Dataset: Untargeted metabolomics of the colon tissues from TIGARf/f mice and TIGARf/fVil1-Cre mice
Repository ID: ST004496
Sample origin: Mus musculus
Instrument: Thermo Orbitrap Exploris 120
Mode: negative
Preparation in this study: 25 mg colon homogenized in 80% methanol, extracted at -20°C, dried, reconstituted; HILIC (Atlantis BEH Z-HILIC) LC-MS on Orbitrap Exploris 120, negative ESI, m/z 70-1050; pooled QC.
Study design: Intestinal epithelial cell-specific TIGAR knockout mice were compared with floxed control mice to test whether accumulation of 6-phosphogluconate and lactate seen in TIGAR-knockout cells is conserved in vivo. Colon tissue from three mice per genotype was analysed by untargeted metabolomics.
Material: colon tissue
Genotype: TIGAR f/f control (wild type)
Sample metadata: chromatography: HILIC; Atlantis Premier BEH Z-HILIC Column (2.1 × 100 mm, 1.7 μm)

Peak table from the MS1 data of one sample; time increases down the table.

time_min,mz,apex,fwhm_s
5.04,903.1805,5.8e5,3
5.05,78.9590,1.5e6,4
5.05,87.0088,9.2e5,4
5.05,228.0513,8.4e5,4
5.05,666.1426,7.3e5,3
5.05,881.1982,6.0e5,2
5.05,270.1096,5.5e5,3
5.05,296.0517,1.5e6,5
5.05,688.1241,1.5e6,4
5.05,429.1041,1.2e6,3
5.05,306.0290,9.5e5,4
5.05,704.0982,6.9e5,4
5.05,822.1341,5.6e5,4
5.05,215.0458,5.2e5,1
5.05,286.0603,4.4e5,6
5.05,503.1758,4.4e5,2
5.05,201.0710,4.3e5,4
5.05,859.2158,3.7e5,2
5.05,919.1536,3.5e5,2
5.05,186.0408,3.3e5,5
5.06,410.5630,2.9e6,5
5.06,625.2573,1.8e6,4
5.06,202.0788,1.2e6,5
5.06,133.0144,1.2e6,2
5.06,202.0721,6.0e5,3
5.06,539.1494,5.1e5,2
5.06,435.1729,4.5e5,3
5.06,525.1578,3.4e5,4
5.06,310.1020,3.4e5,5
5.06,88.0404,2.4e6,2
5.06,168.9894,1.1e6,2
5.06,230.9968,7.4e5,1
5.06,203.0867,7.0e5,4
5.06,236.0775,5.0e5,4
5.06,116.0353,3.9e5,3
5.07,324.0936,3.3e6,4
5.07,103.0037,8.9e5,1
5.07,101.0244,1.0e6,4
5.07,129.0194,9.9e5,2
5.07,887.2912,4.9e5,2
